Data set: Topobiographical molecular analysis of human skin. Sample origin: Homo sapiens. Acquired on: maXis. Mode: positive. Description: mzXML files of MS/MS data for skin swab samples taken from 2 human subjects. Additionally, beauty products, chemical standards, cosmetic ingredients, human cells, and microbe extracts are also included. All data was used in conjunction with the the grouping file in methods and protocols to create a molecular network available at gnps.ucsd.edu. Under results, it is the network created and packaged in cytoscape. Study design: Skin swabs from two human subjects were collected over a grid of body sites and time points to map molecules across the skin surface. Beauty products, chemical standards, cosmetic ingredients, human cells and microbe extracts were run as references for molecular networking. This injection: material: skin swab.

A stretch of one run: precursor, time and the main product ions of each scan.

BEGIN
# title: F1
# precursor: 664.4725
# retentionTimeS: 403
127.149: 0.04
133.088: 0.05
151.075: 0.04
168.093: 0.04
189.043: 0.04
210.121: 0.05
222.138: 0.04
279.236: 0.04
287.150: 0.04
305.970: 0.04
325.199: 0.29
325.859: 0.04
365.135: 0.37
365.251: 0.04
366.135: 0.04
425.224: 0.04
524.906: 0.04
643.483: 0.05
644.494: 0.04
660.524: 0.05
662.516: 0.05
664.467: 1.00
END

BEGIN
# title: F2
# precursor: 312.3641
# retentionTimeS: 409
98.083: 0.03
105.033: 0.03
135.044: 0.02
149.061: 0.05
218.203: 0.02
257.232: 0.02
279.242: 0.03
296.299: 0.03
297.243: 0.02
312.362: 1.00
END

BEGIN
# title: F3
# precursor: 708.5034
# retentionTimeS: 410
111.046: 0.07
129.005: 0.07
132.927: 0.08
141.114: 0.06
173.149: 0.08
174.924: 0.07
189.040: 0.07
233.174: 0.07
239.147: 0.06
259.091: 0.06
265.162: 0.07
305.156: 0.06
365.141: 0.13
366.142: 0.07
384.196: 0.07
448.269: 0.06
485.324: 0.06
533.297: 0.06
605.995: 0.06
704.957: 0.08
705.536: 0.15
708.495: 1.00
END

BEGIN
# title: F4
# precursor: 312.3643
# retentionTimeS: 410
149.060: 0.04
189.166: 0.01
253.214: 0.01
272.263: 0.01
277.255: 0.01
288.704: 0.02
289.112: 0.01
294.147: 0.01
301.279: 0.01
310.856: 0.01
312.362: 1.00
END

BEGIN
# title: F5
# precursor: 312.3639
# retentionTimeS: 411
137.131: 0.02
140.955: 0.02
149.062: 0.05
151.112: 0.02
179.109: 0.01
198.154: 0.02
217.191: 0.02
240.122: 0.02
249.042: 0.02
259.203: 0.02
260.155: 0.02
297.708: 0.01
310.346: 0.02
312.363: 1.00
END

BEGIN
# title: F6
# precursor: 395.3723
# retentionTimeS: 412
95.088: 0.04
96.091: 0.05
107.072: 0.12
133.087: 0.14
134.090: 0.06
151.097: 0.07
159.116: 0.04
175.153: 0.04
177.114: 0.07
178.119: 0.04
195.123: 1.00
196.127: 0.13
247.170: 0.05
377.327: 0.44
378.331: 0.09
395.367: 0.13
END

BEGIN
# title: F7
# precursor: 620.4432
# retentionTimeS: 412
121.102: 0.08
183.015: 0.09
204.075: 0.08
207.068: 0.08
209.084: 0.08
221.138: 0.09
233.982: 0.08
246.917: 0.09
247.142: 0.08
277.140: 0.08
287.142: 0.15
293.135: 0.08
297.063: 0.08
301.852: 0.08
309.185: 0.08
386.089: 0.09
399.310: 0.10
457.289: 0.09
479.261: 0.11
482.948: 0.08
617.500: 0.09
620.441: 1.00
END

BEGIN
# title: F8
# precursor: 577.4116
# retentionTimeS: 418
91.056: 0.08
158.108: 0.07
267.161: 0.24
272.959: 0.09
287.114: 0.09
301.151: 0.07
303.185: 0.31
380.348: 0.07
397.347: 1.00
398.349: 0.29
399.348: 0.19
415.356: 0.12
418.152: 0.09
482.345: 0.08
495.374: 0.18
496.368: 0.16
513.386: 0.15
515.415: 0.09
517.370: 0.11
544.410: 0.10
575.408: 0.55
577.407: 0.18
END

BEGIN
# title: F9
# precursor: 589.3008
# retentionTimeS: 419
113.974: 0.06
227.138: 0.07
266.199: 0.11
267.170: 0.07
275.039: 0.06
337.103: 0.09
338.124: 0.06
371.297: 0.06
372.306: 0.09
379.879: 0.06
467.334: 0.07
469.350: 0.15
485.317: 0.07
485.349: 0.13
509.341: 0.09
546.357: 0.13
550.381: 0.06
551.370: 0.08
562.077: 0.07
569.378: 0.07
587.416: 0.07
589.299: 1.00
END

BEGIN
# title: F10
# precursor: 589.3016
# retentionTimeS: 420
133.087: 0.10
146.095: 0.08
168.105: 0.08
171.031: 0.08
195.064: 0.08
265.113: 0.09
267.166: 0.08
275.926: 0.09
291.198: 0.11
311.257: 0.15
319.156: 0.09
368.992: 0.09
387.261: 0.09
405.272: 0.10
469.350: 0.11
546.356: 0.18
551.364: 0.10
564.328: 0.08
569.379: 0.13
587.354: 0.11
587.396: 0.12
589.300: 1.00
END

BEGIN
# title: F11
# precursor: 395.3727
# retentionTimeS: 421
91.052: 0.24
105.068: 0.14
115.060: 0.09
117.069: 0.16
142.076: 0.16
145.101: 0.28
157.098: 0.14
159.118: 0.19
177.113: 0.30
184.959: 0.10
185.135: 0.11
195.123: 1.00
196.124: 0.29
201.160: 0.14
215.174: 0.09
221.231: 0.09
227.180: 0.11
241.195: 0.21
377.326: 0.74
378.332: 0.17
382.254: 0.10
393.350: 0.15
END

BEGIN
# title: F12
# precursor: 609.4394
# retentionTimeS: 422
102.069: 0.08
133.087: 0.18
141.116: 0.07
145.107: 0.08
163.075: 0.19
163.144: 0.07
177.112: 0.11
179.133: 0.07
189.166: 0.07
195.110: 0.07
221.114: 0.07
288.192: 0.08
341.253: 0.07
355.015: 0.07
387.281: 0.07
395.364: 0.43
396.367: 0.28
531.389: 0.47
532.389: 0.10
601.434: 0.15
601.919: 0.08
609.435: 1.00
END

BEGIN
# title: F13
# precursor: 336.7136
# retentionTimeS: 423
98.978: 0.25
109.101: 0.27
151.099: 0.52
158.997: 1.00
177.008: 0.53
178.009: 0.27
179.186: 0.32
195.132: 0.29
199.155: 0.25
219.020: 0.64
237.026: 0.24
255.042: 0.25
278.249: 0.35
313.249: 0.36
316.197: 0.76
316.714: 0.28
317.189: 0.36
320.269: 0.31
325.180: 0.25
325.704: 0.33
334.302: 0.48
END

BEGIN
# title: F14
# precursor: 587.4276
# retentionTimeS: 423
102.073: 0.05
117.092: 0.04
133.088: 0.04
134.094: 0.04
177.110: 0.05
191.109: 0.04
285.287: 0.04
333.191: 0.08
377.040: 0.04
413.286: 0.04
413.389: 0.04
463.251: 0.04
480.800: 0.06
537.981: 0.04
556.852: 0.04
562.072: 0.04
578.904: 0.10
579.410: 0.12
579.911: 0.04
581.385: 0.04
585.364: 0.04
587.425: 1.00
END

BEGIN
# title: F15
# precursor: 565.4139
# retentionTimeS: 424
102.069: 0.04
124.080: 0.04
133.088: 0.10
177.106: 0.03
195.143: 0.03
233.973: 0.04
271.709: 0.03
311.257: 0.05
327.762: 0.04
328.271: 0.04
371.206: 0.04
377.210: 0.05
419.239: 0.04
546.489: 0.03
556.898: 0.13
557.402: 0.08
557.900: 0.05
558.400: 0.05
559.368: 0.03
559.867: 0.05
560.085: 0.04
565.411: 1.00
END

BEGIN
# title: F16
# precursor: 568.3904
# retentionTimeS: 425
96.927: 0.10
133.085: 0.11
177.118: 0.13
286.213: 0.07
315.128: 0.07
333.187: 0.08
341.194: 0.07
351.175: 0.07
418.311: 0.08
427.319: 0.09
461.259: 0.07
512.355: 0.07
539.518: 0.07
556.892: 0.20
557.398: 0.20
559.371: 0.12
559.871: 0.11
565.412: 0.68
565.908: 1.00
566.319: 0.07
566.417: 0.42
568.389: 0.51
END

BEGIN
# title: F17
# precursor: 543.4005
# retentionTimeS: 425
89.058: 0.04
124.076: 0.03
131.072: 0.03
133.087: 0.12
201.121: 0.04
221.138: 0.06
232.139: 0.04
243.114: 0.04
339.734: 0.04
355.226: 0.04
405.756: 0.04
436.784: 0.06
437.275: 0.04
507.377: 0.04
534.882: 0.40
535.384: 0.15
535.884: 0.11
536.395: 0.04
537.361: 0.15
537.865: 0.09
541.439: 0.04
543.398: 1.00
END

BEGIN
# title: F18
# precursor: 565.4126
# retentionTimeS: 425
102.069: 0.07
144.079: 0.07
145.066: 0.13
146.098: 0.07
149.059: 0.06
177.113: 0.08
263.181: 0.06
313.028: 0.06
328.170: 0.06
349.318: 0.06
364.271: 0.06
433.301: 0.07
514.887: 0.06
545.332: 0.08
556.897: 0.15
556.993: 0.06
557.400: 0.12
557.900: 0.15
559.370: 0.11
560.381: 0.07
560.499: 0.07
565.410: 1.00
END

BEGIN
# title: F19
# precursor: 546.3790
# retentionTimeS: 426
133.087: 0.19
144.075: 0.08
168.105: 0.09
177.113: 0.09
315.244: 0.08
333.177: 0.09
342.705: 0.08
428.264: 0.09
437.262: 0.09
439.244: 0.09
457.305: 0.08
534.884: 0.39
535.383: 0.25
535.890: 0.17
537.365: 0.44
537.870: 0.12
538.375: 0.12
540.906: 0.09
543.399: 1.00
543.896: 0.53
544.399: 0.66
546.375: 0.87
END

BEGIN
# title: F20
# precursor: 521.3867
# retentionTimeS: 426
111.119: 0.05
124.082: 0.08
133.088: 0.13
147.121: 0.05
177.112: 0.09
191.184: 0.05
221.138: 0.10
222.147: 0.04
229.740: 0.04
254.145: 0.04
333.192: 0.05
360.230: 0.05
414.761: 0.06
465.389: 0.04
504.331: 0.04
512.872: 0.65
513.374: 0.34
513.875: 0.08
515.349: 0.21
515.847: 0.18
517.412: 0.06
521.386: 1.00
END

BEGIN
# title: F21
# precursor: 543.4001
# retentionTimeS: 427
111.046: 0.08
133.086: 0.16
173.115: 0.07
209.119: 0.07
267.898: 0.08
335.184: 0.08
365.050: 0.08
374.754: 0.11
400.260: 0.08
483.324: 0.08
483.376: 0.08
510.309: 0.13
516.508: 0.08
523.340: 0.08
534.887: 0.57
535.394: 0.16
535.882: 0.14
536.373: 0.08
537.361: 0.12
537.855: 0.13
538.363: 0.09
543.398: 1.00
END

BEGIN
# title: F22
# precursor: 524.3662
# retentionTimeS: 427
145.104: 0.08
146.095: 0.09
166.091: 0.09
177.112: 0.22
197.227: 0.09
328.268: 0.08
372.276: 0.08
377.211: 0.13
406.252: 0.08
457.317: 0.10
471.331: 0.19
512.871: 0.47
513.371: 0.86
513.867: 0.29
514.392: 0.12
515.349: 0.40
515.844: 0.08
521.385: 0.91
521.626: 0.08
521.885: 0.83
522.390: 0.32
524.365: 1.00
END

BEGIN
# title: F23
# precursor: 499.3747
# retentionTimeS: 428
102.069: 0.06
133.086: 0.13
177.112: 0.12
210.118: 0.06
221.141: 0.04
242.250: 0.05
285.277: 0.04
309.198: 0.05
384.234: 0.05
392.747: 0.06
421.195: 0.04
481.265: 0.05
490.794: 0.05
490.859: 1.00
491.361: 0.46
491.862: 0.10
492.359: 0.08
493.336: 0.26
493.839: 0.13
494.340: 0.05
497.359: 0.12
499.372: 0.95
END

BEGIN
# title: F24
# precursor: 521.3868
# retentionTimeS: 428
111.121: 0.10
125.094: 0.09
133.084: 0.15
135.116: 0.11
144.074: 0.10
177.115: 0.17
181.001: 0.09
201.135: 0.09
235.111: 0.11
352.752: 0.09
372.303: 0.09
406.245: 0.09
489.366: 0.10
491.360: 0.10
493.840: 0.10
512.872: 0.45
513.374: 0.51
513.661: 0.09
513.881: 0.12
515.353: 0.13
519.365: 0.09
521.386: 1.00
END

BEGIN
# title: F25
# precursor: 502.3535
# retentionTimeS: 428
133.086: 0.24
221.146: 0.15
252.165: 0.16
276.156: 0.14
285.274: 0.12
287.175: 0.13
329.303: 0.18
384.231: 0.11
393.248: 0.11
395.223: 0.19
395.728: 0.11
490.859: 0.90
491.356: 0.48
491.862: 0.41
492.363: 0.18
493.336: 0.53
493.839: 0.31
494.337: 0.23
499.373: 1.00
499.874: 0.58
500.374: 0.18
502.348: 0.96
END

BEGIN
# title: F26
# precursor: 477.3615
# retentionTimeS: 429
124.082: 0.07
133.085: 0.07
141.162: 0.08
177.114: 0.09
221.138: 0.05
285.279: 0.13
362.223: 0.14
370.733: 0.14
373.213: 0.09
373.715: 0.08
375.194: 0.06
457.358: 0.05
460.332: 0.08
468.846: 0.97
469.346: 0.72
469.845: 0.22
470.351: 0.06
471.321: 0.55
471.825: 0.34
472.325: 0.09
475.328: 0.07
477.357: 1.00
END

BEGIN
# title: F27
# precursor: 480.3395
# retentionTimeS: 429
133.089: 0.15
177.112: 0.31
221.138: 0.19
285.282: 0.14
362.723: 0.26
370.734: 0.17
373.222: 0.19
457.318: 0.12
460.842: 0.15
461.332: 0.14
468.845: 0.84
469.347: 0.75
469.849: 0.50
470.350: 0.21
471.323: 1.00
471.825: 0.81
472.328: 0.21
472.824: 0.17
477.359: 0.72
477.861: 0.46
478.359: 0.25
480.334: 0.76
END

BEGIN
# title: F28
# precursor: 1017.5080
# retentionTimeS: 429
111.043: 0.04
129.055: 0.04
137.097: 0.04
177.090: 0.08
183.102: 0.04
201.114: 0.04
241.107: 0.04
273.167: 0.06
473.275: 0.05
477.245: 0.04
495.260: 0.05
545.234: 0.04
641.316: 0.04
642.318: 0.04
695.358: 0.05
745.335: 0.06
895.468: 0.05
946.452: 0.04
1013.533: 0.05
1013.581: 0.07
1014.563: 0.07
1017.503: 1.00
END

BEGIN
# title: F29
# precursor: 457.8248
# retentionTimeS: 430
133.086: 0.14
177.113: 0.12
265.169: 0.09
276.154: 0.13
340.212: 0.14
348.724: 0.10
351.205: 0.31
351.704: 0.13
352.200: 0.09
396.273: 0.08
446.832: 0.80
447.333: 0.51
447.836: 0.42
448.338: 0.11
449.255: 0.08
449.310: 1.00
449.811: 0.48
450.314: 0.11
450.816: 0.08
455.347: 0.54
455.849: 0.29
457.823: 0.99
END

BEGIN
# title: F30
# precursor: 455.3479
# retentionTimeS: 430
133.087: 0.07
195.121: 0.07
269.224: 0.06
285.279: 0.06
325.284: 0.06
329.297: 0.06
340.215: 0.10
348.723: 0.06
351.202: 0.14
351.706: 0.07
436.377: 0.12
437.230: 0.09
439.340: 0.06
445.982: 0.06
446.832: 1.00
447.330: 0.53
447.831: 0.06
448.332: 0.08
449.308: 0.37
449.812: 0.17
450.321: 0.06
455.348: 0.36
END

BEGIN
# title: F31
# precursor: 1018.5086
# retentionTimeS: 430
105.033: 0.11
177.094: 0.33
184.122: 0.14
241.072: 0.11
261.124: 0.13
261.217: 0.11
263.168: 0.11
273.886: 0.12
281.186: 0.11
289.166: 0.11
305.111: 0.11
383.234: 0.13
427.206: 0.14
441.301: 0.12
495.254: 0.17
641.317: 0.37
673.378: 0.13
689.388: 0.11
695.361: 0.11
696.362: 0.13
799.383: 0.15
1018.506: 1.00
END

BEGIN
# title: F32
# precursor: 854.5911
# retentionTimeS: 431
133.067: 0.05
135.084: 0.06
161.056: 0.05
261.220: 0.05
286.280: 0.05
299.928: 0.06
337.105: 0.06
387.234: 0.05
403.151: 0.06
423.262: 0.05
436.320: 0.07
493.293: 0.06
537.327: 0.05
603.325: 0.08
647.348: 0.06
665.379: 0.06
834.208: 0.05
850.640: 0.27
851.633: 0.18
852.540: 0.08
852.628: 0.06
854.588: 1.00
END

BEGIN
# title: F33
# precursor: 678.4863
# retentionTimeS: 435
105.075: 0.06
135.081: 0.09
157.161: 0.06
178.115: 0.05
188.153: 0.05
200.138: 0.06
224.083: 0.05
311.295: 0.08
314.867: 0.06
329.216: 0.09
337.110: 0.11
338.109: 0.07
365.138: 0.17
367.146: 0.06
380.104: 0.06
462.392: 0.07
655.711: 0.07
657.495: 0.07
674.525: 0.06
675.525: 0.11
676.530: 0.07
678.484: 1.00
END

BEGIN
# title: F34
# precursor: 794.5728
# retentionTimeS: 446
99.086: 0.12
100.058: 0.10
104.059: 0.10
109.106: 0.10
125.061: 0.10
175.095: 0.10
246.186: 0.10
259.171: 0.10
265.265: 0.10
283.262: 0.37
294.171: 0.11
317.260: 0.12
337.218: 0.10
338.102: 0.10
361.730: 0.12
473.314: 0.10
781.543: 0.12
789.337: 0.12
790.615: 0.22
791.610: 0.10
793.017: 0.11
794.570: 1.00
END

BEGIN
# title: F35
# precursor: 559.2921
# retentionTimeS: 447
128.060: 0.07
139.078: 0.07
142.940: 0.06
145.104: 0.06
155.095: 0.08
177.021: 0.07
209.945: 0.07
211.171: 0.06
269.064: 0.07
269.195: 0.06
272.099: 0.06
298.147: 0.08
310.280: 0.06
325.206: 0.06
340.259: 0.07
397.311: 0.06
427.354: 0.06
439.331: 0.07
469.378: 0.07
555.877: 0.06
557.359: 0.08
559.291: 1.00
END

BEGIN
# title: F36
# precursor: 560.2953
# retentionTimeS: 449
109.064: 0.38
142.937: 0.50
147.121: 0.30
232.127: 0.32
243.126: 0.32
243.157: 0.36
275.194: 0.32
309.317: 0.32
313.277: 0.47
315.188: 0.30
347.199: 0.30
357.308: 0.35
365.194: 0.30
389.679: 0.32
419.169: 0.30
428.230: 0.33
439.373: 0.35
479.320: 0.33
508.330: 0.32
510.008: 0.32
558.349: 0.64
560.298: 1.00
END

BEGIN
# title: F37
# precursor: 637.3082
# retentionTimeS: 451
134.110: 0.05
141.071: 0.06
141.112: 0.04
147.117: 0.21
163.021: 0.04
164.019: 0.07
224.076: 0.05
235.090: 0.04
239.046: 0.07
283.265: 0.08
295.118: 0.05
303.232: 0.05
337.023: 0.18
413.183: 0.04
501.383: 0.06
525.178: 0.06
549.185: 0.06
581.245: 0.47
582.241: 0.11
618.356: 0.05
635.409: 0.07
637.305: 1.00
END

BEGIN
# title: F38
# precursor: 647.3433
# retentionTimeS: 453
124.083: 0.10
155.097: 0.04
156.012: 0.04
222.082: 0.04
240.101: 0.06
249.162: 0.05
254.135: 0.04
265.099: 0.07
285.199: 0.04
296.190: 0.04
337.109: 0.07
347.256: 0.04
354.828: 0.04
355.210: 0.04
385.000: 0.04
419.300: 0.04
451.314: 0.05
527.391: 0.15
528.394: 0.08
567.390: 0.05
598.588: 0.04
647.340: 1.00
END

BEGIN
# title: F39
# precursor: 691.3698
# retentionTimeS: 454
118.097: 0.03
207.117: 0.03
221.070: 0.03
225.129: 0.03
241.196: 0.03
347.251: 0.04
354.798: 0.03
365.143: 0.04
435.303: 0.04
507.085: 0.03
527.383: 0.06
535.043: 0.03
556.407: 0.03
571.335: 0.04
571.419: 0.11
572.425: 0.08
573.432: 0.04
591.437: 0.05
611.413: 0.05
689.402: 0.04
689.489: 0.09
691.367: 1.00
END

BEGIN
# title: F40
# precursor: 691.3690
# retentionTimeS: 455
193.047: 0.02
199.102: 0.02
220.819: 0.03
237.069: 0.03
243.154: 0.03
287.153: 0.03
291.925: 0.02
298.164: 0.03
303.225: 0.03
304.129: 0.02
311.293: 0.03
324.224: 0.03
331.174: 0.04
527.394: 0.03
571.421: 0.20
571.825: 0.02
572.429: 0.10
573.420: 0.03
611.473: 0.04
684.459: 0.03
689.502: 0.06
691.368: 1.00
END

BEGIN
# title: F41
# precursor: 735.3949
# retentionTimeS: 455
97.103: 0.05
107.089: 0.04
117.093: 0.04
142.936: 0.08
160.119: 0.06
161.097: 0.06
173.154: 0.05
177.109: 0.04
182.123: 0.04
185.111: 0.04
195.064: 0.05
227.129: 0.06
233.180: 0.08
283.117: 0.09
309.124: 0.04
615.443: 0.30
616.447: 0.19
633.455: 0.06
634.472: 0.08
635.476: 0.08
700.520: 0.05
735.394: 1.00
END

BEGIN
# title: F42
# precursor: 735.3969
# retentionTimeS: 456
137.097: 0.04
142.947: 0.08
177.111: 0.05
243.154: 0.06
264.233: 0.04
268.002: 0.04
307.258: 0.04
309.127: 0.04
309.280: 0.05
311.208: 0.04
356.298: 0.04
483.293: 0.04
541.210: 0.04
571.408: 0.05
615.446: 0.46
616.447: 0.08
617.462: 0.06
618.430: 0.04
634.461: 0.11
635.453: 0.13
680.356: 0.04
735.394: 1.00
END

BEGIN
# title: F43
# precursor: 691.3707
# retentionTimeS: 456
239.090: 0.08
251.051: 0.09
255.205: 0.08
284.178: 0.09
305.872: 0.10
309.279: 0.14
323.230: 0.09
380.313: 0.11
415.332: 0.08
570.375: 0.08
571.421: 0.40
572.416: 0.08
587.419: 0.08
590.436: 0.10
591.441: 0.12
611.404: 0.08
611.466: 0.09
647.328: 0.08
657.902: 0.08
688.453: 0.11
689.518: 0.08
691.370: 1.00
END

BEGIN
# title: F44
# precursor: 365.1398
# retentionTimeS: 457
133.099: 0.04
163.147: 0.04
177.116: 0.04
243.094: 0.06
317.224: 0.04
325.177: 0.04
336.251: 0.04
349.264: 0.04
365.136: 1.00
END

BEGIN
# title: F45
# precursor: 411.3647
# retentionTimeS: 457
107.047: 0.05
109.106: 0.04
135.123: 0.04
135.970: 0.04
140.001: 0.04
144.022: 0.04
156.099: 0.04
159.978: 0.04
165.131: 0.06
169.107: 0.04
183.117: 0.06
189.174: 0.04
190.135: 0.04
225.102: 0.06
239.124: 0.09
249.206: 0.04
265.197: 0.04
309.240: 0.04
313.200: 0.07
394.368: 0.04
409.295: 0.05
411.362: 1.00
END

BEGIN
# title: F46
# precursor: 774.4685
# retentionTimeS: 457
116.069: 0.05
163.150: 0.05
174.945: 0.06
182.190: 0.06
207.100: 0.06
213.175: 0.05
227.195: 0.05
283.260: 0.06
301.217: 0.06
341.195: 0.05
397.283: 0.06
398.254: 0.05
445.285: 0.06
659.475: 0.10
663.457: 0.06
673.531: 0.07
674.668: 0.06
677.480: 1.00
678.481: 0.37
679.489: 0.12
757.426: 0.07
771.510: 0.09
END

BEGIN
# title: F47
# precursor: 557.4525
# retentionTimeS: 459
89.058: 0.05
105.069: 0.07
147.080: 0.05
177.124: 0.05
191.115: 0.05
206.125: 0.05
211.133: 0.05
221.146: 0.09
266.163: 0.05
301.210: 1.00
302.214: 0.22
313.204: 0.06
325.170: 0.05
328.206: 0.06
473.367: 0.05
513.742: 0.05
537.437: 0.11
538.436: 0.09
554.462: 0.09
554.922: 0.05
555.363: 0.07
555.468: 0.10
END

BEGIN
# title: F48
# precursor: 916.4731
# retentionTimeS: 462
105.034: 0.30
111.045: 0.17
123.044: 0.21
177.092: 1.00
201.112: 0.18
255.154: 0.15
258.965: 0.14
299.930: 0.14
321.930: 0.42
341.932: 0.14
377.200: 0.39
431.954: 0.20
453.948: 0.23
471.963: 0.15
565.962: 0.28
577.303: 0.18
657.968: 0.17
675.977: 0.14
677.975: 0.59
777.406: 0.18
789.994: 0.77
916.469: 0.69
END

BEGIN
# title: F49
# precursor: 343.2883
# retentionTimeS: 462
101.061: 0.07
105.035: 0.13
111.046: 0.20
155.107: 0.09
163.077: 0.33
164.083: 0.11
170.192: 0.08
192.183: 0.09
283.262: 0.11
295.961: 0.07
319.182: 0.08
340.395: 0.38
341.294: 0.05
341.398: 1.00
END

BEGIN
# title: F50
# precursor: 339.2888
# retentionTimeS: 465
118.978: 0.08
121.122: 0.09
128.987: 0.08
145.104: 0.09
150.980: 0.11
151.145: 0.09
155.149: 0.10
163.078: 0.16
169.012: 0.09
178.004: 0.08
189.009: 0.07
201.022: 0.10
203.022: 0.14
213.036: 0.09
226.043: 0.13
243.046: 0.10
261.214: 0.08
305.218: 0.07
321.214: 0.19
336.321: 0.09
337.106: 0.75
339.287: 1.00
END

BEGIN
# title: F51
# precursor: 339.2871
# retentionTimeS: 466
126.985: 0.11
128.989: 0.11
154.968: 0.10
155.990: 0.10
177.164: 0.11
181.051: 0.12
186.184: 0.12
189.008: 0.10
280.140: 0.13
337.104: 1.00
339.289: 0.54
END

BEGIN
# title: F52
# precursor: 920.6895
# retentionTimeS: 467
229.921: 0.10
238.957: 0.08
247.932: 0.18
250.913: 0.12
277.917: 0.08
299.931: 0.09
319.934: 0.11
321.929: 0.24
339.942: 0.07
341.936: 0.09
433.944: 0.23
453.950: 0.15
454.934: 0.08
545.958: 0.10
565.961: 0.32
566.954: 0.08
657.968: 0.12
675.982: 0.11
677.976: 0.51
789.990: 0.48
790.994: 0.08
920.687: 1.00
END

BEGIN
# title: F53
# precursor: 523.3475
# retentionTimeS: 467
91.055: 0.15
116.069: 0.13
125.097: 0.14
175.114: 0.15
177.115: 0.12
178.117: 0.12
187.145: 0.13
195.071: 0.12
203.190: 0.13
229.192: 0.14
239.134: 0.12
242.148: 0.12
257.257: 0.15
267.124: 0.14
283.175: 0.13
285.281: 0.15
309.282: 0.21
366.137: 0.12
479.392: 0.23
480.393: 0.15
489.358: 0.18
521.345: 1.00
END

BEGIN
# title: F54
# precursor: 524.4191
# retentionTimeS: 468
107.085: 0.29
117.093: 0.29
123.081: 0.33
130.057: 0.33
141.121: 0.35
142.091: 0.33
144.086: 0.35
148.126: 0.30
149.142: 0.32
170.008: 0.29
174.139: 0.33
206.162: 0.38
229.153: 0.30
233.195: 0.33
283.175: 0.88
329.335: 0.33
479.307: 0.30
479.392: 0.68
480.402: 0.70
521.344: 1.00
522.344: 0.78
522.581: 0.35
END

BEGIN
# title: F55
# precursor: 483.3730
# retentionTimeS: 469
97.109: 0.06
121.065: 0.05
125.097: 0.08
130.080: 0.08
171.099: 0.05
189.114: 0.10
192.087: 0.05
227.128: 0.16
229.129: 0.06
239.151: 0.07
254.316: 0.06
283.176: 0.05
331.811: 0.05
337.200: 0.05
357.082: 0.06
435.367: 0.10
438.382: 0.05
464.380: 0.08
480.391: 0.06
481.362: 0.49
481.817: 0.06
483.370: 1.00
END

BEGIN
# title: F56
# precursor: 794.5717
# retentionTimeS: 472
142.095: 0.12
153.096: 0.12
172.086: 0.11
184.025: 0.11
203.102: 0.11
225.108: 0.12
256.983: 0.12
268.184: 0.11
331.213: 0.12
339.324: 0.13
350.188: 0.11
367.170: 0.11
368.209: 0.11
376.206: 0.11
382.305: 0.11
457.271: 0.11
655.100: 0.15
659.493: 0.12
790.624: 0.29
792.496: 0.16
792.607: 0.14
794.566: 1.00
END

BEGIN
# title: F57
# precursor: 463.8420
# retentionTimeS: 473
115.111: 0.07
173.153: 0.10
174.155: 0.07
185.078: 0.08
193.147: 0.09
196.178: 0.09
241.205: 0.09
243.171: 0.08
301.215: 0.10
328.262: 0.08
340.717: 0.08
383.258: 0.08
383.313: 1.00
384.314: 0.36
411.330: 0.07
435.371: 0.13
445.873: 0.10
452.849: 0.16
453.345: 0.09
455.327: 0.15
455.407: 0.07
463.845: 0.10
END

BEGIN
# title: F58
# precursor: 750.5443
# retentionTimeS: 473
95.086: 0.06
173.152: 0.06
191.074: 0.06
214.146: 0.07
231.196: 0.06
269.724: 0.07
281.202: 0.07
298.734: 0.08
299.237: 0.06
314.867: 0.07
336.908: 0.07
337.104: 0.07
407.332: 0.06
526.373: 0.07
590.149: 0.06
604.351: 0.10
715.869: 0.06
743.090: 0.07
746.591: 0.07
747.590: 0.11
748.586: 0.08
750.540: 1.00
END

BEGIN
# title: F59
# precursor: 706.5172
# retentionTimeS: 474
123.114: 0.07
140.079: 0.06
191.074: 0.06
195.099: 0.06
220.092: 0.06
240.175: 0.07
283.019: 0.07
365.135: 0.15
366.138: 0.08
379.240: 0.07
431.858: 0.06
461.294: 0.06
462.294: 0.06
464.254: 0.06
484.264: 0.06
513.751: 0.06
533.389: 0.06
613.836: 0.06
702.553: 0.17
703.569: 0.11
704.743: 0.06
706.514: 1.00
END

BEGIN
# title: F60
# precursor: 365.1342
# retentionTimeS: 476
105.069: 0.04
107.086: 0.05
116.058: 0.04
117.069: 0.04
118.072: 0.04
145.101: 0.05
147.118: 0.07
149.025: 0.06
150.029: 0.04
159.118: 0.04
163.144: 0.04
175.145: 0.04
199.149: 0.04
221.102: 0.04
225.114: 0.05
227.179: 0.04
244.100: 0.04
254.202: 0.04
262.217: 0.04
298.889: 0.04
320.145: 0.04
365.136: 1.00
END

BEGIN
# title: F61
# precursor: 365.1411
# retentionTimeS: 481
149.025: 0.90
150.035: 0.70
185.008: 0.47
198.224: 0.55
243.099: 1.00
251.124: 0.55
277.206: 0.53
339.167: 0.50
346.289: 0.53
END

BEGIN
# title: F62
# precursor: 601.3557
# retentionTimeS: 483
135.045: 0.23
136.048: 0.14
141.116: 0.07
161.097: 1.00
161.147: 0.09
162.099: 0.15
163.081: 0.09
191.008: 0.07
194.106: 0.09
209.191: 0.07
217.150: 0.10
224.083: 0.09
240.107: 0.13
278.057: 0.08
295.167: 0.37
305.146: 0.10
326.311: 0.09
439.352: 0.08
554.453: 0.08
574.366: 0.09
599.447: 0.18
599.785: 0.08
END

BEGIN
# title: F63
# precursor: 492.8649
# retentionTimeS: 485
115.112: 0.38
117.092: 0.15
149.094: 0.12
173.152: 0.58
175.132: 0.15
214.155: 0.25
231.195: 0.17
233.170: 0.15
241.201: 0.11
243.178: 0.28
269.722: 0.16
298.742: 0.11
301.218: 0.21
481.870: 0.64
482.373: 0.32
482.878: 0.22
484.351: 0.60
484.852: 0.43
485.346: 0.22
490.389: 0.25
490.884: 0.34
492.861: 1.00
END
